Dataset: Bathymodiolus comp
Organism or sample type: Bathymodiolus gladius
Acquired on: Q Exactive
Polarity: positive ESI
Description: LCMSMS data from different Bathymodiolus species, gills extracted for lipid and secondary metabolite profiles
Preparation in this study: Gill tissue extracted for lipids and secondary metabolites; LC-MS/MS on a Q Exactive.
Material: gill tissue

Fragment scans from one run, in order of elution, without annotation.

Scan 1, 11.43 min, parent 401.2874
+, 0-10% at m/z 127.0327, 149.0592, 168.0766, 181.0860, 202.0642, 219.1749, 301.1259, 358.1427.
++, 10-50% at m/z 357.1404.
+++, 50-100% at m/z 401.2878.

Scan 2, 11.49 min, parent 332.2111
+, 0-10% at m/z 286.8541, 303.8680.
++, 10-50% at m/z 98.9846, 260.8750, 268.2635, 269.2668, 271.2728, 304.8648, 332.2127.
+++, 50-100% at m/z 270.2699.

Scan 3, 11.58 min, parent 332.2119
+, 0-10% at m/z 271.2729, 303.8674.
++, 10-50% at m/z 98.9846, 260.8749, 268.2634, 269.2667, 304.8646, 332.2124.
+++, 50-100% at m/z 270.2698.

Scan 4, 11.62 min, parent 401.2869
+, 0-10% at m/z 69.0706, 127.0326, 168.0763, 181.0865, 202.0644, 219.1750, 234.0368, 301.1273.
++, 10-50% at m/z 357.1398.
+++, 50-100% at m/z 401.2877.

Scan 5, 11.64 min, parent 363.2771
+, 0-10% at m/z 303.2278, 336.8029.
++, 10-50% at m/z 297.0642.
+++, 50-100% at m/z 266.2478, 302.2244.

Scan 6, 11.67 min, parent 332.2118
+, 0-10% at m/z 271.2728, 286.8539, 303.8673.
++, 10-50% at m/z 98.9846, 260.8749, 268.2635, 269.2668, 304.8648.
+++, 50-100% at m/z 270.2699, 332.2126.

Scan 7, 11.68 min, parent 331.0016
++, 10-50% at m/z 98.9846, 268.2635, 270.2699.
+++, 50-100% at m/z 269.2668.

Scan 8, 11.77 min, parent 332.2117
+, 0-10% at m/z 259.8780, 303.8670.
++, 10-50% at m/z 98.9846, 260.8748, 268.2638, 269.2669, 271.2728, 304.8648.
+++, 50-100% at m/z 270.2700, 332.2126.

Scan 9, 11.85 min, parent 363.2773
+, 0-10% at m/z 253.0749, 303.2280.
++, 10-50% at m/z 297.0648, 336.8033.
+++, 50-100% at m/z 266.2479, 302.2244.

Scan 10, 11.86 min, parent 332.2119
+, 0-10% at m/z 286.8537, 303.8675.
++, 10-50% at m/z 98.9846, 260.8748, 268.2632, 269.2668, 271.2729, 304.8647.
+++, 50-100% at m/z 270.2699, 332.2126.

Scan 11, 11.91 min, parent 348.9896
+, 0-10% at m/z 59.0500, 69.0707, 123.0553, 215.0234.
++, 10-50% at m/z 97.0290, 139.0156, 196.9741, 272.8739.
+++, 50-100% at m/z 272.9820, 348.9890.

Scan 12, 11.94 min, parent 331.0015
++, 10-50% at m/z 98.9846, 268.2633, 270.2697.
+++, 50-100% at m/z 269.2667.

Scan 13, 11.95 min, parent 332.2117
+, 0-10% at m/z 271.2727, 286.8549, 303.8676.
++, 10-50% at m/z 98.9846, 260.8748, 268.2636, 269.2668, 304.8647.
+++, 50-100% at m/z 270.2699, 332.2124.

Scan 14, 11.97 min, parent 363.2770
+, 0-10% at m/z 267.2502, 279.0529, 303.2281, 336.8019.
++, 10-50% at m/z 297.0646.
+++, 50-100% at m/z 266.2479, 302.2246.

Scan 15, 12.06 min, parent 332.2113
+, 0-10% at m/z 259.8785, 303.8674.
++, 10-50% at m/z 98.9846, 260.8751, 268.2636, 269.2668, 271.2728, 304.8645.
+++, 50-100% at m/z 270.2699, 332.2125.

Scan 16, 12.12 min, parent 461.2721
+, 0-10% at m/z 99.0198, 306.1517, 352.7943, 359.0263, 366.2791, 371.2386, 403.2298, 417.2197.
++, 10-50% at m/z 381.1986.
+++, 50-100% at m/z 461.2701.

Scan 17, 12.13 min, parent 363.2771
+, 0-10% at m/z 303.2283, 336.8044.
++, 10-50% at m/z 297.0648.
+++, 50-100% at m/z 266.2479, 302.2245.

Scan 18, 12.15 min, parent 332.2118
+, 0-10% at m/z 286.8538, 303.8673.
++, 10-50% at m/z 98.9846, 260.8750, 268.2635, 269.2668, 271.2727, 304.8647.
+++, 50-100% at m/z 270.2699, 332.2125.

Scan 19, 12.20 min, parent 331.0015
+, 0-10% at m/z 258.8771, 302.8670.
++, 10-50% at m/z 98.9845, 268.2633, 270.2697.
+++, 50-100% at m/z 269.2666.

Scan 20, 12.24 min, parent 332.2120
+, 0-10% at m/z 271.2730, 286.8534, 303.8676.
++, 10-50% at m/z 98.9846, 260.8750, 268.2638, 269.2668, 304.8648.
+++, 50-100% at m/z 270.2699, 332.2126.

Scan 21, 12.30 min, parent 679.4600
+, 0-10% at m/z 50.0590, 70.0654, 126.8577.
++, 10-50% at m/z 67.0914.
+++, 50-100% at m/z 679.4601.

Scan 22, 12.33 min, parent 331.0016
++, 10-50% at m/z 98.9846, 268.2634, 270.2699.
+++, 50-100% at m/z 269.2668.

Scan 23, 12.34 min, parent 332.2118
+, 0-10% at m/z 286.8538, 303.8677.
++, 10-50% at m/z 98.9846, 260.8748, 268.2635, 269.2669, 271.2730, 304.8648.
+++, 50-100% at m/z 270.2699, 332.2127.

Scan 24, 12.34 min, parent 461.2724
+, 0-10% at m/z 66.9833, 66.9871, 341.0179, 359.0273, 366.7784, 371.2401, 389.2517, 403.2280.
++, 10-50% at m/z 381.1972.
+++, 50-100% at m/z 461.2708.

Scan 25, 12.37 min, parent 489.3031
+, 0-10% at m/z 184.0744, 264.0403, 344.2646, 362.7859.
+++, 50-100% at m/z 489.3044.

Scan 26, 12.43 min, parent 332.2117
+, 0-10% at m/z 286.8541, 303.8669.
++, 10-50% at m/z 98.9846, 260.8748, 268.2636, 269.2668, 271.2725, 304.8649.
+++, 50-100% at m/z 270.2699, 332.2126.

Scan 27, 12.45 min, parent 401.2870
+, 0-10% at m/z 66.9858, 127.0322, 168.0771, 181.0857, 202.0649, 219.1745, 301.1261, 355.1254.
++, 10-50% at m/z 357.1400.
+++, 50-100% at m/z 401.2872.

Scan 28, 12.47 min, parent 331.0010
+, 0-10% at m/z 258.8773, 302.8670.
++, 10-50% at m/z 98.9846, 268.2635, 270.2699.
+++, 50-100% at m/z 269.2668.

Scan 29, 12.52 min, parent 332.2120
+, 0-10% at m/z 271.2725, 286.8539, 303.8671.
++, 10-50% at m/z 98.9846, 260.8748, 268.2637, 269.2667, 304.8646.
+++, 50-100% at m/z 270.2698, 332.2125.

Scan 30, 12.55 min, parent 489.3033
+, 0-10% at m/z 68.0447, 86.0968, 214.0421, 264.0388, 322.2119, 336.8038, 362.7826, 418.9935.
+++, 50-100% at m/z 489.3033.

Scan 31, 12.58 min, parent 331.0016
+, 0-10% at m/z 302.8668.
++, 10-50% at m/z 98.9846, 268.2634, 270.2699.
+++, 50-100% at m/z 269.2668.

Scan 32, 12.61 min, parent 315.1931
++, 10-50% at m/z 238.8677, 254.2119, 254.2484, 257.8805, 269.2664, 282.8577, 301.8700, 302.8670.
+++, 50-100% at m/z 256.8787, 300.8685.

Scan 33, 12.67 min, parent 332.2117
+, 0-10% at m/z 286.8542, 303.8675.
++, 10-50% at m/z 98.9846, 260.8749, 268.2634, 269.2667, 271.2729, 304.8643.
+++, 50-100% at m/z 270.2698, 332.2125.

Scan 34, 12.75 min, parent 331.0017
+, 0-10% at m/z 302.8667.
++, 10-50% at m/z 98.9846, 268.2635, 270.2698.
+++, 50-100% at m/z 269.2667.

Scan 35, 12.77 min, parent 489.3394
+, 0-10% at m/z 141.8561, 153.1893, 216.0052, 264.0410, 305.0820, 362.7824, 373.1359, 463.2761.
+++, 50-100% at m/z 489.3445.

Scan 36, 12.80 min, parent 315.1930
+, 0-10% at m/z 302.8677.
++, 10-50% at m/z 238.8680, 254.2117, 254.2480, 257.8805, 269.2664, 282.8578, 301.8701.
+++, 50-100% at m/z 256.8788, 300.8686.

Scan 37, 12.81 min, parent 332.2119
+, 0-10% at m/z 271.2729, 286.8539, 303.8663.
++, 10-50% at m/z 98.9845, 260.8747, 268.2637, 269.2668, 304.8648.
+++, 50-100% at m/z 270.2698, 332.2124.

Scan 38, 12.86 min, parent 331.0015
+, 0-10% at m/z 258.8771, 302.8667.
++, 10-50% at m/z 98.9846, 268.2635, 270.2698.
+++, 50-100% at m/z 269.2668.

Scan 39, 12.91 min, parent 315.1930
++, 10-50% at m/z 238.8683, 254.2119, 254.2482, 257.8802, 269.2668, 282.8582, 301.8689, 302.8673.
+++, 50-100% at m/z 256.8788, 300.8686.

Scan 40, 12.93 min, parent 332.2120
+, 0-10% at m/z 259.8777, 271.2727, 303.8676.
++, 10-50% at m/z 98.9846, 260.8749, 268.2634, 269.2668, 304.8646.
+++, 50-100% at m/z 270.2699, 332.2126.

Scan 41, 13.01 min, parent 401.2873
+, 0-10% at m/z 127.0325, 168.0765, 181.0862, 201.0570, 202.0643, 219.1744, 301.1253, 358.1426.
++, 10-50% at m/z 357.1397.
+++, 50-100% at m/z 401.2874.

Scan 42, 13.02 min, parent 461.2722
+, 0-10% at m/z 91.0578, 282.2784, 287.1432, 340.7992, 366.7775, 371.2419, 389.2519.
++, 10-50% at m/z 359.0280, 381.1993.
+++, 50-100% at m/z 461.2704.

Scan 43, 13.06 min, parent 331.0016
+, 0-10% at m/z 258.8772, 302.8665.
++, 10-50% at m/z 98.9846, 268.2634, 270.2699.
+++, 50-100% at m/z 269.2668.

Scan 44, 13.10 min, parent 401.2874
+, 0-10% at m/z 57.0706, 127.0326, 168.0771, 181.0865, 202.0644, 219.1746, 301.1237, 357.1812.
++, 10-50% at m/z 357.1402.
+++, 50-100% at m/z 401.2876.

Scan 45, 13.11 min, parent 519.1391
+, 0-10% at m/z 73.0474, 239.0952, 359.0304.
++, 10-50% at m/z 91.0580, 149.0454, 167.0556, 281.0511, 300.0633, 344.9753.
+++, 50-100% at m/z 299.0616.

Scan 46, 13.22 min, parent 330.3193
++, 10-50% at m/z 98.9846.
+++, 50-100% at m/z 268.2634, 269.2667.

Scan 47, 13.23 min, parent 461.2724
+, 0-10% at m/z 258.0958, 282.2780, 352.7959, 359.0272, 366.7767, 371.2397, 382.1996, 389.2463.
++, 10-50% at m/z 381.1986.
+++, 50-100% at m/z 461.2706.

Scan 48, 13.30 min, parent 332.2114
+, 0-10% at m/z 271.2732, 286.8546, 303.8684.
++, 10-50% at m/z 98.9847, 260.8751, 268.2635, 269.2669, 304.8649.
+++, 50-100% at m/z 270.2700, 332.2126.

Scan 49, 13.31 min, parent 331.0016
+, 0-10% at m/z 258.8773, 302.8670.
++, 10-50% at m/z 98.9846, 268.2634, 270.2699.
+++, 50-100% at m/z 269.2668.

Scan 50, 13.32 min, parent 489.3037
+, 0-10% at m/z 84.0811, 122.9589, 231.2234, 247.8774, 264.0383, 266.7047, 336.8036.
+++, 50-100% at m/z 489.3036.

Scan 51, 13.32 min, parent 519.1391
++, 10-50% at m/z 73.0473, 91.0578, 149.0452, 167.0553, 184.0731, 239.0952, 281.0518, 300.0625, 344.9768.
+++, 50-100% at m/z 299.0613.

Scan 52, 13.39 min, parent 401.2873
+, 0-10% at m/z 69.0703, 127.0324, 168.0766, 181.0861, 202.0648, 219.1743, 301.1257, 355.2091.
++, 10-50% at m/z 357.1402.
+++, 50-100% at m/z 401.2874.

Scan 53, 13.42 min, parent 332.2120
+, 0-10% at m/z 259.8788, 271.2730.
++, 10-50% at m/z 98.9846, 260.8748, 268.2638, 269.2669, 303.8678, 304.8646.
+++, 50-100% at m/z 270.2699, 332.2126.

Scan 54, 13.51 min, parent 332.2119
+, 0-10% at m/z 259.8777, 303.8678.
++, 10-50% at m/z 98.9846, 260.8749, 268.2630, 269.2668, 271.2721, 304.8644.
+++, 50-100% at m/z 270.2699, 332.2126.

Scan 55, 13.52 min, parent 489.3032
+, 0-10% at m/z 84.9640, 86.0976, 193.9754, 198.1065, 264.0414, 331.0705, 336.8050, 346.9758.
+++, 50-100% at m/z 489.3038.

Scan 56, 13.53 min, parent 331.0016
+, 0-10% at m/z 258.8772, 302.8667.
++, 10-50% at m/z 98.9846, 268.2636, 270.2698.
+++, 50-100% at m/z 269.2668.

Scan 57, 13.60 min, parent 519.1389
+, 0-10% at m/z 73.0474, 359.0279, 447.2939.
++, 10-50% at m/z 91.0579, 149.0452, 167.0553, 239.0962, 281.0511, 344.9766.
+++, 50-100% at m/z 299.0616.

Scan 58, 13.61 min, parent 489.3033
+, 0-10% at m/z 82.0137, 175.7835, 184.0722, 218.2790, 264.0392, 265.3229, 362.7824.
++, 10-50% at m/z 66.9876.
+++, 50-100% at m/z 489.3011.

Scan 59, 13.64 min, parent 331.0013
+, 0-10% at m/z 258.8772, 302.8669.
++, 10-50% at m/z 98.9846, 268.2635, 270.2699.
+++, 50-100% at m/z 269.2668.

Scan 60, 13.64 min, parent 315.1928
+, 0-10% at m/z 302.8663.
++, 10-50% at m/z 238.8676, 254.2118, 254.2479, 257.8804, 269.2664, 282.8580, 301.8701.
+++, 50-100% at m/z 256.8788, 300.8687.

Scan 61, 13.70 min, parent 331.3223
++, 10-50% at m/z 98.9846, 258.8770, 268.2633, 270.2697, 302.8668.
+++, 50-100% at m/z 269.2666.

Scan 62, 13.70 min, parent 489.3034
+, 0-10% at m/z 86.9552, 89.0601, 191.1694, 215.2480, 247.7294, 264.0404, 336.8053, 362.7821.
+++, 50-100% at m/z 489.3017.

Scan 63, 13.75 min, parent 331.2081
+, 0-10% at m/z 258.8773, 302.8669.
++, 10-50% at m/z 98.9847, 268.2635, 270.2700, 331.2091.
+++, 50-100% at m/z 269.2669.

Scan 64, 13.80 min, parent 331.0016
+, 0-10% at m/z 258.8773, 302.8669.
++, 10-50% at m/z 98.9846, 268.2634, 270.2700.
+++, 50-100% at m/z 269.2667.

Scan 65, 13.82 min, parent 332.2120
+, 0-10% at m/z 91.0546, 271.2726.
++, 10-50% at m/z 98.9846, 260.8746, 268.2634, 269.2667, 303.8678, 304.8647.
+++, 50-100% at m/z 270.2699, 332.2126.

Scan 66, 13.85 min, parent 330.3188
++, 10-50% at m/z 98.9846.
+++, 50-100% at m/z 268.2634, 269.2667.

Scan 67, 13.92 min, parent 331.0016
+, 0-10% at m/z 258.8771, 302.8669.
++, 10-50% at m/z 98.9846, 268.2633, 270.2698.
+++, 50-100% at m/z 269.2667.

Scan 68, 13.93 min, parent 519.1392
+, 0-10% at m/z 239.0954, 359.0273.
++, 10-50% at m/z 91.0580, 149.0451, 167.0555, 184.0733, 281.0497, 300.0619, 344.9759.
+++, 50-100% at m/z 299.0617.

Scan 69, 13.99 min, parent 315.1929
+, 0-10% at m/z 269.2674.
++, 10-50% at m/z 238.8677, 254.2121, 254.2484, 257.8804, 282.8581, 301.8701, 302.8671.
+++, 50-100% at m/z 256.8790, 300.8686.

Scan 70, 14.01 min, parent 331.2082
+, 0-10% at m/z 258.8772, 302.8671.
++, 10-50% at m/z 98.9846, 268.2633, 270.2698.
+++, 50-100% at m/z 269.2667, 331.2089.

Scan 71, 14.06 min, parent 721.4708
+, 0-10% at m/z 101.8974, 167.7919, 168.2121, 264.2929.
+++, 50-100% at m/z 721.4702.

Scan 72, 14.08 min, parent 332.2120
+, 0-10% at m/z 286.8545, 303.8678.
++, 10-50% at m/z 98.9846, 260.8749, 268.2637, 269.2666, 271.2722, 304.8647.
+++, 50-100% at m/z 270.2698, 332.2125.

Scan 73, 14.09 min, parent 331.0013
+, 0-10% at m/z 258.8770, 302.8670.
++, 10-50% at m/z 98.9846, 268.2632, 270.2698.
+++, 50-100% at m/z 269.2667.

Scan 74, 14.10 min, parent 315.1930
++, 10-50% at m/z 238.8678, 254.2119, 254.2483, 257.8802, 269.2667, 282.8580, 301.8700, 302.8665.
+++, 50-100% at m/z 256.8789, 300.8688.

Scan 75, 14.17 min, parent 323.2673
++, 10-50% at m/z 59.0499, 232.8356, 246.9113, 250.8464, 256.8801, 269.8927, 295.8388, 298.8715.
+++, 50-100% at m/z 262.2142, 294.8355.

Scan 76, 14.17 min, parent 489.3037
+, 0-10% at m/z 136.1761, 336.8021, 362.7822, 381.7420.
+++, 50-100% at m/z 489.3005.

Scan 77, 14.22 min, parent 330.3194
+, 0-10% at m/z 302.8669.
++, 10-50% at m/z 98.9847.
+++, 50-100% at m/z 268.2635, 269.2668.

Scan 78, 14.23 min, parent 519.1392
+, 0-10% at m/z 73.0474, 184.0743.
++, 10-50% at m/z 91.0579, 149.0451, 167.0555, 239.0959, 281.0502, 344.9766, 359.0292.
+++, 50-100% at m/z 299.0617.

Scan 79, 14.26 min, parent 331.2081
+, 0-10% at m/z 258.8772.
++, 10-50% at m/z 98.9846, 268.2634, 270.2697, 302.8667.
+++, 50-100% at m/z 269.2667, 331.2088.

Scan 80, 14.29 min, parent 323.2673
+, 0-10% at m/z 298.8732.
++, 10-50% at m/z 59.0499, 66.9876, 232.8353, 246.9104, 256.8795, 269.8928, 323.2625.
+++, 50-100% at m/z 262.2141, 294.8358.

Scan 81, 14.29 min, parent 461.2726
+, 0-10% at m/z 89.0600, 91.0575, 340.7964, 345.1892, 359.0285, 366.7746, 371.2382, 381.1976, 389.2497.
+++, 50-100% at m/z 461.2705.

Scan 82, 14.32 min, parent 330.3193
++, 10-50% at m/z 98.9846.
+++, 50-100% at m/z 268.2634, 269.2667.

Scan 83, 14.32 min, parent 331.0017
+, 0-10% at m/z 258.8773, 302.8671.
++, 10-50% at m/z 98.9846, 268.2636, 270.2701.
+++, 50-100% at m/z 269.2669.

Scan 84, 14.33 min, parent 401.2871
+, 0-10% at m/z 57.0710, 71.0865, 85.0293, 127.0328, 168.0773, 181.0864, 219.1755, 301.1281, 357.1417.
+++, 50-100% at m/z 401.2895.

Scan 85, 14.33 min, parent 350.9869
+, 0-10% at m/z 172.9440.
++, 10-50% at m/z 59.0501, 139.0164, 196.9754, 272.9838, 274.8737, 274.9803, 350.9884.
+++, 50-100% at m/z 101.0607, 290.2470.

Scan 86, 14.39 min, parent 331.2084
+, 0-10% at m/z 258.8775, 302.8671.
++, 10-50% at m/z 98.9846, 268.2635, 270.2698.
+++, 50-100% at m/z 269.2668, 331.2090.

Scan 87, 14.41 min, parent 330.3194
++, 10-50% at m/z 98.9846.
+++, 50-100% at m/z 268.2635, 269.2668.

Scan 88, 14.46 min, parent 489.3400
+, 0-10% at m/z 184.0732, 217.0236, 264.0404, 336.8020, 373.8304, 409.2271.
+++, 50-100% at m/z 489.3441.

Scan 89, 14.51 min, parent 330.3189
++, 10-50% at m/z 98.9846.
+++, 50-100% at m/z 268.2635, 269.2668.

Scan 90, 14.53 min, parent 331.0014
+, 0-10% at m/z 258.8770, 302.8668.
++, 10-50% at m/z 98.9846, 268.2633, 270.2698.
+++, 50-100% at m/z 269.2667.

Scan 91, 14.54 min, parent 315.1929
++, 10-50% at m/z 238.8686, 254.2122, 254.2485, 257.8808, 269.2666, 282.8582, 301.8700, 302.8677.
+++, 50-100% at m/z 256.8790, 300.8687.

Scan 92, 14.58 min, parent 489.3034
+, 0-10% at m/z 86.0972, 146.9826, 180.9519, 184.0730, 248.9086, 264.0405, 362.7845, 471.1334.
+++, 50-100% at m/z 489.3029.

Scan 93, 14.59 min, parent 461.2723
+, 0-10% at m/z 91.0575, 308.7161, 352.7964, 359.0280, 366.7764, 371.2400, 381.1958, 389.2490, 434.2423.
+++, 50-100% at m/z 461.2706.

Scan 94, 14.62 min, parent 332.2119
+, 0-10% at m/z 271.2722.
++, 10-50% at m/z 98.9846, 260.8748, 268.2632, 269.2668, 286.8542, 303.8675, 304.8645.
+++, 50-100% at m/z 270.2699, 332.2125.

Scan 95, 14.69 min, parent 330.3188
+, 0-10% at m/z 302.8667.
++, 10-50% at m/z 98.9846.
+++, 50-100% at m/z 268.2634, 269.2667.

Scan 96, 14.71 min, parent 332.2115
+, 0-10% at m/z 286.8532.
++, 10-50% at m/z 98.9846, 260.8748, 268.2634, 269.2668, 271.2726, 303.8676, 304.8646.
+++, 50-100% at m/z 270.2699, 332.2125.

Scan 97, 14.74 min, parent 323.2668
++, 10-50% at m/z 59.0499, 232.8359, 246.9104, 256.8794, 269.8930, 295.8371, 300.8694, 323.2632.
+++, 50-100% at m/z 262.2142, 294.8358.

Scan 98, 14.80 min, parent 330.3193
+, 0-10% at m/z 302.8671.
++, 10-50% at m/z 98.9846.
+++, 50-100% at m/z 268.2634, 269.2667.

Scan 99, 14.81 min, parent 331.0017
+, 0-10% at m/z 258.8774, 270.2698, 302.8669.
++, 10-50% at m/z 98.9846, 268.2635.
+++, 50-100% at m/z 269.2668.

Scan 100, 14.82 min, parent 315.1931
+, 0-10% at m/z 269.2669.
++, 10-50% at m/z 238.8680, 254.2118, 254.2481, 257.8804, 282.8582, 301.8702, 302.8672.
+++, 50-100% at m/z 256.8789, 300.8687.

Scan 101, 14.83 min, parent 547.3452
+, 0-10% at m/z 55.9471, 69.0707, 89.0599, 133.0850, 177.8106, 256.8615, 267.1110.
++, 10-50% at m/z 274.8718.
+++, 50-100% at m/z 547.3435.

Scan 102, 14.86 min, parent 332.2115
+, 0-10% at m/z 259.8778, 271.2733.
++, 10-50% at m/z 260.8750, 268.2633, 269.2670, 303.8672, 304.8651.
+++, 50-100% at m/z 98.9846, 270.2699, 332.2125.

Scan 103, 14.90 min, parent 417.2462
+, 0-10% at m/z 50.0579, 59.0500, 60.0479, 67.9026, 69.0706, 77.9291, 111.1172, 346.9742, 371.2402.
+++, 50-100% at m/z 417.2468.

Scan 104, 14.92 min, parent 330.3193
+, 0-10% at m/z 302.8669.
++, 10-50% at m/z 98.9846.
+++, 50-100% at m/z 268.2635, 269.2667.

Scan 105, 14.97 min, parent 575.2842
+, 0-10% at m/z 89.0604, 238.9399, 296.7499, 346.2329, 350.8325, 455.3333, 529.3266, 538.5878.
++, 10-50% at m/z 270.8769.
+++, 50-100% at m/z 575.2819.

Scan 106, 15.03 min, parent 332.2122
+, 0-10% at m/z 259.8781.
++, 10-50% at m/z 98.9846, 260.8749, 268.2634, 269.2669, 271.2726, 303.8674, 304.8646.
+++, 50-100% at m/z 270.2700, 332.2126.

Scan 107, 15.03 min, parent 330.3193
+, 0-10% at m/z 302.8668.
++, 10-50% at m/z 98.9846.
+++, 50-100% at m/z 268.2635, 269.2667.

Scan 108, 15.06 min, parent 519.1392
++, 10-50% at m/z 66.9708, 91.0579, 149.0449, 167.0555, 184.0734, 239.0948, 281.0506, 344.9757, 359.0287.
+++, 50-100% at m/z 299.0614.

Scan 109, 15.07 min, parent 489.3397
+, 0-10% at m/z 248.9086, 270.8752, 336.8038, 362.7814, 363.7853, 429.4974, 460.7511.
+++, 50-100% at m/z 489.3439.

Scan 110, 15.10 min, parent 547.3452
+, 0-10% at m/z 89.0601, 108.8980, 121.8413, 124.1316, 129.1014, 272.8731, 486.8875.
++, 10-50% at m/z 274.8719.
+++, 50-100% at m/z 547.3429.

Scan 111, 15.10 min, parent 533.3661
+, 0-10% at m/z 195.2468, 229.1761, 274.8700, 364.7803, 391.2773, 433.3748, 434.1615, 487.3265.
+++, 50-100% at m/z 533.3605.

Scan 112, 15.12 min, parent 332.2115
+, 0-10% at m/z 259.8773.
++, 10-50% at m/z 260.8748, 268.2634, 269.2669, 286.8542, 303.8676, 304.8646.
+++, 50-100% at m/z 98.9846, 270.2698, 332.2124.

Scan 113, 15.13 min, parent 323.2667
+, 0-10% at m/z 263.2185, 276.8252.
++, 10-50% at m/z 59.0499, 232.8357, 246.9110, 256.8802, 269.8916, 295.8358.
+++, 50-100% at m/z 262.2141, 294.8358.

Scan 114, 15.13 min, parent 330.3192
+, 0-10% at m/z 302.8668.
++, 10-50% at m/z 98.9846.
+++, 50-100% at m/z 268.2634, 269.2667.

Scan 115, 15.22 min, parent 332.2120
+, 0-10% at m/z 259.8785.
++, 10-50% at m/z 260.8748, 268.2632, 269.2666, 271.2728, 303.8671, 304.8646.
+++, 50-100% at m/z 98.9846, 270.2699, 332.2126.

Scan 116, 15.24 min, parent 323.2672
+, 0-10% at m/z 101.0603, 246.9106.
++, 10-50% at m/z 59.0499, 232.8350, 256.8798, 269.8924, 295.8374, 323.2634.
+++, 50-100% at m/z 262.2141, 294.8358.

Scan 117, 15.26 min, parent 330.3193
+, 0-10% at m/z 258.8773, 302.8668.
++, 10-50% at m/z 98.9846.
+++, 50-100% at m/z 268.2635, 269.2667.

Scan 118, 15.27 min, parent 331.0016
+, 0-10% at m/z 258.8772, 302.8668.
++, 10-50% at m/z 98.9846, 268.2633, 270.2699.
+++, 50-100% at m/z 269.2668.
